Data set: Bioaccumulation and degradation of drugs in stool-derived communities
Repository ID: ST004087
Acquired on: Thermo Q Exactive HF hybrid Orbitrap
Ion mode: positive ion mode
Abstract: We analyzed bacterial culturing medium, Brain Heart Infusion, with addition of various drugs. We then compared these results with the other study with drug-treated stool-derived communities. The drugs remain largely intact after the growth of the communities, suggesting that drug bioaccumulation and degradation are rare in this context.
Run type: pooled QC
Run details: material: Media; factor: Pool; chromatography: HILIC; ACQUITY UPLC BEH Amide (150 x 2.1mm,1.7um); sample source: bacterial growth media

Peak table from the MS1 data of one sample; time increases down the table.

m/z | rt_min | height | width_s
339.1666 | 1.94 | 3.7e5 | 5
138.0915 | 1.94 | 4.3e6 | 3
473.2765 | 1.94 | 3.7e6 | 3
146.1289 | 1.94 | 7.8e5 | 3
115.0869 | 1.94 | 6.5e5 | 3
144.1020 | 1.94 | 4.9e5 | 11
573.3044 | 1.94 | 4.7e5 | 3
374.1824 | 1.94 | 4.2e5 | 3
332.1816 | 1.94 | 4.0e5 | 3
330.1814 | 1.94 | 3.8e5 | 3
125.0711 | 1.95 | 4.3e6 | 5
262.0977 | 1.95 | 1.8e6 | 2
221.1034 | 1.95 | 1.5e6 | 3
392.2547 | 1.95 | 1.3e6 | 3
604.3345 | 1.95 | 6.2e5 | 3
114.0552 | 1.95 | 5.5e5 | 6
574.2872 | 1.95 | 5.3e5 | 3
304.1741 | 1.95 | 4.1e5 | 5
257.1497 | 1.95 | 3.8e5 | 6
70.0656 | 1.96 | 1.7e6 | 2
242.1863 | 1.96 | 1.2e6 | 2
475.2928 | 1.96 | 1.2e6 | 4
151.0867 | 1.96 | 1.1e6 | 3
248.1395 | 1.96 | 8.2e5 | 5
245.1285 | 1.96 | 6.2e5 | 5
193.0973 | 1.96 | 6.2e5 | 3
230.1865 | 1.96 | 5.7e5 | 3
342.1809 | 1.96 | 4.6e5 | 4
150.0663 | 1.96 | 4.4e5 | 3
172.1081 | 1.96 | 2.4e6 | 2
175.0867 | 1.96 | 2.3e6 | 2
239.1755 | 1.96 | 2.2e6 | 2
283.1289 | 1.96 | 8.1e5 | 3
246.1336 | 1.96 | 7.5e5 | 6
318.2178 | 1.96 | 6.9e5 | 2
259.1037 | 1.96 | 6.8e5 | 2
512.2872 | 1.96 | 6.0e5 | 2
390.1762 | 1.96 | 5.9e5 | 2
184.0970 | 1.96 | 5.7e5 | 2
177.1024 | 1.96 | 3.9e5 | 4
540.3758 | 1.96 | 3.9e5 | 2
126.0664 | 1.97 | 4.8e6 | 2
60.0643 | 1.97 | 2.0e6 | 9
313.1549 | 1.97 | 1.5e6 | 3
298.1148 | 1.97 | 9.9e5 | 3
117.1025 | 1.97 | 7.4e5 | 3
213.1598 | 1.97 | 5.2e5 | 7
84.0561 | 1.97 | 4.8e5 | 2
443.3234 | 1.97 | 4.5e5 | 5
75.0688 | 1.97 | 3.9e5 | 2
90.0917 | 1.98 | 5.2e6 | 2
402.3077 | 1.98 | 2.4e6 | 3
208.1557 | 1.98 | 1.7e6 | 3
215.0486 | 1.98 | 1.1e6 | 4
147.0553 | 1.98 | 9.0e5 | 2
177.1386 | 1.98 | 8.9e5 | 3
221.0922 | 1.98 | 8.5e5 | 5
280.9957 | 1.98 | 4.9e5 | 6
152.0819 | 1.98 | 4.1e5 | 5
169.0972 | 1.98 | 4.6e6 | 2
285.1347 | 1.98 | 4.4e6 | 2
127.0728 | 1.98 | 2.3e6 | 2
200.0919 | 1.98 | 1.9e6 | 3
299.1966 | 1.98 | 1.7e6 | 3
109.0763 | 1.98 | 1.6e6 | 2
303.1340 | 1.98 | 1.3e6 | 2
552.3759 | 1.98 | 1.2e6 | 7
554.3301 | 1.98 | 9.9e5 | 4
138.1027 | 1.98 | 9.7e5 | 2
287.1424 | 1.98 | 8.9e5 | 6
160.1333 | 1.98 | 6.2e5 | 6
259.1442 | 1.98 | 4.4e5 | 7
131.0947 | 1.99 | 2.9e6 | 2
264.1708 | 1.99 | 2.3e6 | 3
441.3073 | 1.99 | 1.9e6 | 5
625.3675 | 1.99 | 1.3e6 | 2
473.3447 | 1.99 | 1.1e6 | 2
273.1324 | 1.99 | 4.6e5 | 2
291.1163 | 1.99 | 4.4e5 | 2
235.1079 | 1.99 | 4.0e5 | 3
746.4199 | 2.00 | 5.0e6 | 2
252.1475 | 2.00 | 2.9e6 | 2
62.7869 | 2.00 | 2.9e6 | 2
62.7879 | 2.00 | 2.2e6 | 2
169.0609 | 2.00 | 1.9e6 | 3
186.0873 | 2.00 | 1.6e6 | 2
594.3978 | 2.00 | 1.6e6 | 2
273.1599 | 2.00 | 1.5e6 | 2
100.0509 | 2.00 | 1.3e6 | 2
110.0715 | 2.00 | 1.0e6 | 2
351.0752 | 2.00 | 9.7e5 | 2
626.3686 | 2.00 | 8.7e5 | 2
304.1656 | 2.00 | 5.2e5 | 3
137.1415 | 2.00 | 5.2e5 | 2
148.1081 | 2.00 | 4.6e5 | 4
839.5232 | 2.00 | 4.5e5 | 2
255.1161 | 2.00 | 4.3e5 | 3
63.0378 | 2.00 | 3.9e5 | 2
223.1554 | 2.00 | 3.8e5 | 4
81.0452 | 2.00 | 3.8e5 | 2
124.0672 | 2.00 | 3.7e5 | 2
112.0506 | 2.00 | 5.4e6 | 2
370.2086 | 2.00 | 1.8e6 | 2
333.1810 | 2.00 | 1.4e6 | 3
210.1125 | 2.00 | 1.2e6 | 4
196.0969 | 2.00 | 1.1e6 | 3
518.2588 | 2.00 | 1.1e6 | 3
99.0556 | 2.00 | 9.0e5 | 3
252.1697 | 2.00 | 8.2e5 | 3
301.1661 | 2.00 | 7.4e5 | 3
271.1441 | 2.00 | 5.7e5 | 2
198.1603 | 2.00 | 5.7e5 | 3
429.3073 | 2.00 | 5.3e5 | 5
871.4928 | 2.00 | 5.0e5 | 4
116.1072 | 2.00 | 4.6e5 | 13
550.1961 | 2.00 | 4.4e5 | 3
390.2238 | 2.00 | 4.4e5 | 4
495.3293 | 2.00 | 4.4e5 | 1
199.1191 | 2.00 | 4.2e5 | 2
740.4558 | 2.01 | 3.2e6 | 3
200.1031 | 2.01 | 3.0e6 | 3
247.1190 | 2.01 | 1.6e6 | 2
362.1935 | 2.01 | 1.6e6 | 3
627.3174 | 2.01 | 1.3e6 | 2
671.4130 | 2.01 | 7.6e5 | 3
221.1286 | 2.01 | 7.3e5 | 4
588.4333 | 2.01 | 5.9e5 | 2
572.3451 | 2.01 | 5.2e5 | 2
231.1606 | 2.01 | 3.9e5 | 2
215.1027 | 2.01 | 3.8e5 | 5
237.1234 | 2.02 | 5.1e6 | 3
139.0867 | 2.02 | 4.5e6 | 3
88.1125 | 2.02 | 2.6e6 | 3
239.1391 | 2.02 | 1.8e6 | 4
561.3137 | 2.02 | 9.2e5 | 3
310.1875 | 2.02 | 9.0e5 | 2
217.1296 | 2.02 | 5.4e5 | 2
383.2593 | 2.02 | 5.2e5 | 2
282.1240 | 2.02 | 3.8e5 | 3
223.0939 | 2.03 | 4.3e6 | 2
489.3651 | 2.03 | 3.8e6 | 2
419.2152 | 2.03 | 2.6e6 | 2
113.0542 | 2.03 | 2.3e6 | 2
61.2959 | 2.03 | 1.7e6 | 3
163.1231 | 2.03 | 1.3e6 | 3
328.1659 | 2.03 | 1.2e6 | 2
61.2969 | 2.03 | 1.1e6 | 3
374.1711 | 2.03 | 1.0e6 | 4
246.1834 | 2.03 | 1.0e6 | 3
345.1110 | 2.03 | 7.3e5 | 3
267.1698 | 2.03 | 6.1e5 | 5
453.2823 | 2.03 | 5.3e5 | 2
233.0592 | 2.03 | 5.0e5 | 5
366.2254 | 2.03 | 4.8e5 | 2
197.1286 | 2.03 | 4.7e6 | 3
86.0968 | 2.03 | 3.6e6 | 7
216.0980 | 2.03 | 2.5e6 | 4
131.1180 | 2.03 | 2.0e6 | 4
452.2507 | 2.03 | 1.7e6 | 5
113.0479 | 2.03 | 4.8e5 | 2
152.0707 | 2.03 | 4.7e5 | 3
199.0714 | 2.03 | 4.6e5 | 5
165.1136 | 2.03 | 4.3e5 | 3
717.4566 | 2.03 | 4.0e5 | 2
303.2393 | 2.04 | 2.2e6 | 3
367.2645 | 2.04 | 7.6e5 | 2
166.1340 | 2.04 | 7.5e5 | 5
644.4134 | 2.04 | 7.0e5 | 3
186.1238 | 2.04 | 6.4e5 | 5
531.3294 | 2.04 | 6.2e5 | 2
240.1020 | 2.04 | 5.0e5 | 2
207.1130 | 2.04 | 5.0e5 | 5
692.3981 | 2.04 | 4.8e5 | 3
120.0657 | 2.04 | 4.7e5 | 18
301.1551 | 2.04 | 4.6e5 | 4
259.1291 | 2.04 | 4.6e5 | 3
137.0710 | 2.04 | 4.4e5 | 3
343.2427 | 2.05 | 2.0e6 | 7
228.1708 | 2.05 | 1.7e6 | 2
540.3759 | 2.05 | 1.1e6 | 3
496.3242 | 2.05 | 9.3e5 | 3
327.2391 | 2.05 | 9.1e5 | 2
332.2080 | 2.05 | 7.2e5 | 2
348.1557 | 2.05 | 7.0e5 | 3
228.1232 | 2.05 | 6.0e5 | 2
244.0971 | 2.05 | 4.7e5 | 2
400.2920 | 2.05 | 4.7e5 | 3
434.2766 | 2.05 | 4.6e5 | 4
128.0708 | 2.05 | 4.0e5 | 15
221.1397 | 2.05 | 4.0e5 | 3
378.2391 | 2.05 | 3.2e6 | 3
232.1182 | 2.05 | 1.3e6 | 4
401.2762 | 2.05 | 9.4e5 | 3
303.1341 | 2.05 | 8.2e5 | 3
417.2498 | 2.05 | 4.3e5 | 6
523.3607 | 2.05 | 4.1e5 | 2
88.1125 | 2.06 | 2.1e6 | 10
498.3288 | 2.06 | 1.6e6 | 3
249.0907 | 2.06 | 1.3e6 | 2
392.1817 | 2.06 | 6.5e5 | 2
101.0713 | 2.06 | 6.2e5 | 7
228.0979 | 2.06 | 5.9e5 | 2
228.1343 | 2.06 | 5.6e5 | 3
126.0776 | 2.06 | 5.3e5 | 2
435.2603 | 2.06 | 4.6e5 | 3
317.1705 | 2.06 | 3.7e5 | 2
211.1442 | 2.07 | 4.6e6 | 2
268.1292 | 2.07 | 2.2e6 | 2
174.1238 | 2.07 | 1.3e6 | 2
445.2447 | 2.07 | 9.7e5 | 5
678.4192 | 2.07 | 6.3e5 | 3
158.0813 | 2.07 | 6.0e5 | 8
324.1456 | 2.07 | 5.4e5 | 2
174.1125 | 2.07 | 5.2e5 | 6
684.3714 | 2.07 | 5.0e5 | 2
243.0799 | 2.07 | 4.3e5 | 3
194.0925 | 2.07 | 4.1e6 | 3
171.1128 | 2.07 | 3.0e6 | 2
140.0707 | 2.07 | 2.6e6 | 2
239.0849 | 2.07 | 1.3e6 | 3
155.1179 | 2.07 | 1.1e6 | 2
151.0866 | 2.07 | 1.1e6 | 3
185.1284 | 2.07 | 8.8e5 | 3
359.2078 | 2.07 | 7.8e5 | 2
273.1444 | 2.07 | 7.6e5 | 4
154.1087 | 2.07 | 6.0e5 | 2
157.0972 | 2.07 | 4.5e5 | 3
296.1970 | 2.07 | 3.9e5 | 5
314.0917 | 2.08 | 3.9e6 | 2
102.1280 | 2.08 | 3.5e6 | 10
377.1455 | 2.08 | 2.6e6 | 2
113.0712 | 2.08 | 1.7e6 | 2
210.1125 | 2.08 | 1.5e6 | 2
172.0968 | 2.08 | 1.3e6 | 3
282.1925 | 2.08 | 1.2e6 | 2
270.2176 | 2.08 | 9.3e5 | 2
238.1187 | 2.08 | 8.8e5 | 3
415.2917 | 2.08 | 8.5e5 | 4
532.3133 | 2.08 | 8.2e5 | 2
414.2236 | 2.08 | 8.1e5 | 3
172.1080 | 2.08 | 6.9e5 | 4
708.4292 | 2.08 | 5.5e5 | 2
106.0865 | 2.08 | 5.1e5 | 2
408.2495 | 2.08 | 4.6e5 | 6
126.0915 | 2.08 | 4.5e5 | 2
288.1012 | 2.08 | 3.9e5 | 3
636.3392 | 2.09 | 5.3e6 | 3
749.5160 | 2.09 | 3.1e6 | 2
273.1268 | 2.09 | 2.4e6 | 2
319.1654 | 2.09 | 1.4e6 | 4
93.8141 | 2.09 | 9.5e5 | 2
285.1555 | 2.09 | 7.6e5 | 2
337.2235 | 2.09 | 7.2e5 | 3
143.1179 | 2.09 | 7.1e5 | 3
93.8160 | 2.09 | 6.2e5 | 2
238.1662 | 2.09 | 4.2e5 | 2
252.1820 | 2.09 | 1.8e6 | 2
176.1281 | 2.09 | 1.4e6 | 2
199.1441 | 2.09 | 1.3e6 | 4
388.2920 | 2.09 | 1.2e6 | 3
218.1389 | 2.09 | 7.6e5 | 3
90.0917 | 2.09 | 6.4e5 | 4
280.1659 | 2.09 | 5.3e5 | 3
205.0971 | 2.09 | 4.9e5 | 2
244.1291 | 2.09 | 4.5e5 | 2
643.3819 | 2.09 | 4.2e5 | 2
241.1547 | 2.10 | 5.1e6 | 2
215.1391 | 2.10 | 1.2e6 | 3
159.1128 | 2.10 | 1.1e6 | 2
147.0764 | 2.10 | 8.6e5 | 2
301.2231 | 2.10 | 7.9e5 | 2
247.1290 | 2.10 | 6.8e5 | 5
226.1548 | 2.10 | 6.5e5 | 2
355.1867 | 2.10 | 4.6e5 | 7
230.1135 | 2.11 | 5.3e6 | 3
132.1132 | 2.11 | 4.8e6 | 2
269.0883 | 2.11 | 4.6e6 | 3
485.3448 | 2.11 | 2.8e6 | 3
564.3509 | 2.11 | 2.0e6 | 2
213.0873 | 2.11 | 1.1e6 | 3
314.1789 | 2.11 | 6.8e5 | 4
60.0576 | 2.11 | 6.5e5 | 4
154.0976 | 2.11 | 5.8e5 | 2
110.0716 | 2.11 | 3.4e6 | 2
407.2388 | 2.11 | 3.2e6 | 3
231.1165 | 2.11 | 2.8e6 | 8
503.2000 | 2.11 | 2.2e6 | 2
443.2506 | 2.11 | 1.4e6 | 2
256.2021 | 2.11 | 1.3e6 | 2
271.1650 | 2.11 | 1.3e6 | 3
82.0535 | 2.11 | 1.1e6 | 2
449.2741 | 2.11 | 1.0e6 | 3
673.3195 | 2.11 | 1.0e6 | 3
739.4136 | 2.11 | 9.5e5 | 2
293.2333 | 2.11 | 6.8e5 | 2
217.1082 | 2.11 | 6.4e5 | 2
245.1288 | 2.11 | 4.0e5 | 3
562.3350 | 2.12 | 1.9e6 | 2
335.0439 | 2.12 | 1.2e6 | 4
576.3511 | 2.12 | 1.2e6 | 2
207.1239 | 2.12 | 9.6e5 | 2
790.4131 | 2.12 | 8.5e5 | 7
447.2603 | 2.12 | 8.4e5 | 7
386.2761 | 2.12 | 6.8e5 | 4
261.1446 | 2.12 | 5.8e5 | 7
134.1177 | 2.12 | 5.5e5 | 2
302.5214 | 2.12 | 5.3e5 | 4
429.2344 | 2.12 | 4.8e5 | 3
291.1817 | 2.12 | 3.8e5 | 3
60.0561 | 2.13 | 4.7e6 | 2
238.1916 | 2.13 | 3.8e6 | 2
234.1125 | 2.13 | 1.9e6 | 2
344.1818 | 2.13 | 1.5e6 | 2
282.1926 | 2.13 | 1.2e6 | 2
150.0775 | 2.13 | 1.1e6 | 2
694.4141 | 2.13 | 1.0e6 | 3
649.3318 | 2.13 | 9.9e5 | 3
368.2539 | 2.13 | 8.7e5 | 2
233.1032 | 2.13 | 8.6e5 | 2
69.7046 | 2.13 | 8.0e5 | 4
249.1601 | 2.13 | 7.6e5 | 2
164.1363 | 2.13 | 7.5e5 | 96
482.2975 | 2.13 | 5.6e5 | 2
196.1162 | 2.13 | 5.4e5 | 5
387.2601 | 2.13 | 4.9e5 | 1
394.2341 | 2.13 | 4.8e5 | 5
69.7058 | 2.13 | 4.6e5 | 2
156.8351 | 2.13 | 4.6e5 | 3
266.1023 | 2.13 | 3.9e5 | 2
267.1338 | 2.13 | 3.7e5 | 4
357.2286 | 2.13 | 4.3e6 | 2
140.0899 | 2.13 | 4.0e6 | 2
169.0972 | 2.13 | 2.4e6 | 3
207.1131 | 2.13 | 1.2e6 | 3
137.0711 | 2.13 | 6.4e5 | 3
544.3136 | 2.13 | 6.3e5 | 2
350.2070 | 2.13 | 6.2e5 | 3
304.1769 | 2.14 | 3.6e6 | 2
324.1457 | 2.14 | 3.3e6 | 2
83.0496 | 2.14 | 3.0e6 | 2
297.1268 | 2.14 | 2.1e6 | 2
67.5474 | 2.14 | 7.1e5 | 2
271.1894 | 2.14 | 6.8e5 | 3
431.2322 | 2.14 | 6.5e5 | 5
275.1059 | 2.14 | 5.6e5 | 2
67.5485 | 2.14 | 4.9e5 | 2
224.1758 | 2.15 | 2.9e6 | 2
528.2490 | 2.15 | 1.8e6 | 2
183.1128 | 2.15 | 1.7e6 | 3
118.0977 | 2.15 | 1.0e6 | 2
754.4511 | 2.15 | 8.3e5 | 3
680.3983 | 2.15 | 6.0e5 | 2
297.1811 | 2.15 | 5.0e5 | 5
304.1657 | 2.16 | 2.0e6 | 2
294.1673 | 2.16 | 1.3e6 | 2
346.1609 | 2.16 | 7.8e5 | 2
217.1545 | 2.16 | 7.4e5 | 2
214.1072 | 2.16 | 7.2e5 | 3
253.1185 | 2.16 | 5.8e5 | 2
229.0971 | 2.16 | 5.2e6 | 2
293.1722 | 2.16 | 3.4e6 | 2
235.1843 | 2.16 | 3.3e6 | 3
725.3986 | 2.16 | 3.0e6 | 2
257.1008 | 2.16 | 2.1e6 | 2
550.3354 | 2.16 | 1.2e6 | 2
117.1025 | 2.16 | 1.2e6 | 2
326.1711 | 2.16 | 1.2e6 | 7
479.2866 | 2.16 | 9.3e5 | 3
202.1551 | 2.16 | 9.1e5 | 3
273.0745 | 2.16 | 7.0e5 | 3
82.0536 | 2.16 | 6.3e5 | 3
157.1336 | 2.16 | 4.8e5 | 3
507.2087 | 2.16 | 4.3e5 | 4
560.2832 | 2.16 | 4.3e5 | 4
273.2174 | 2.16 | 4.3e5 | 2
255.1337 | 2.16 | 4.2e5 | 7
292.1183 | 2.16 | 3.8e5 | 3
524.3444 | 2.17 | 2.7e6 | 3
76.0762 | 2.17 | 1.5e6 | 3
229.1549 | 2.17 | 1.4e6 | 4
549.3398 | 2.17 | 9.3e5 | 3
126.0664 | 2.17 | 9.3e5 | 3
235.0574 | 2.17 | 9.2e5 | 3
374.2759 | 2.17 | 8.8e5 | 3
158.0965 | 2.17 | 8.5e5 | 2
313.1434 | 2.17 | 7.7e5 | 34
513.2687 | 2.17 | 7.2e5 | 2
673.4030 | 2.17 | 7.0e5 | 2
171.1128 | 2.17 | 6.9e5 | 3
217.1447 | 2.17 | 6.0e5 | 2
236.1400 | 2.17 | 5.5e5 | 2
220.1082 | 2.17 | 5.4e5 | 4
758.4552 | 2.17 | 4.2e5 | 2
316.2231 | 2.18 | 5.4e6 | 3
631.3199 | 2.18 | 2.9e6 | 2
386.1685 | 2.18 | 2.4e6 | 2
581.3660 | 2.18 | 1.5e6 | 2
657.3975 | 2.18 | 1.1e6 | 3
399.2599 | 2.18 | 9.5e5 | 7
422.2396 | 2.18 | 8.9e5 | 2
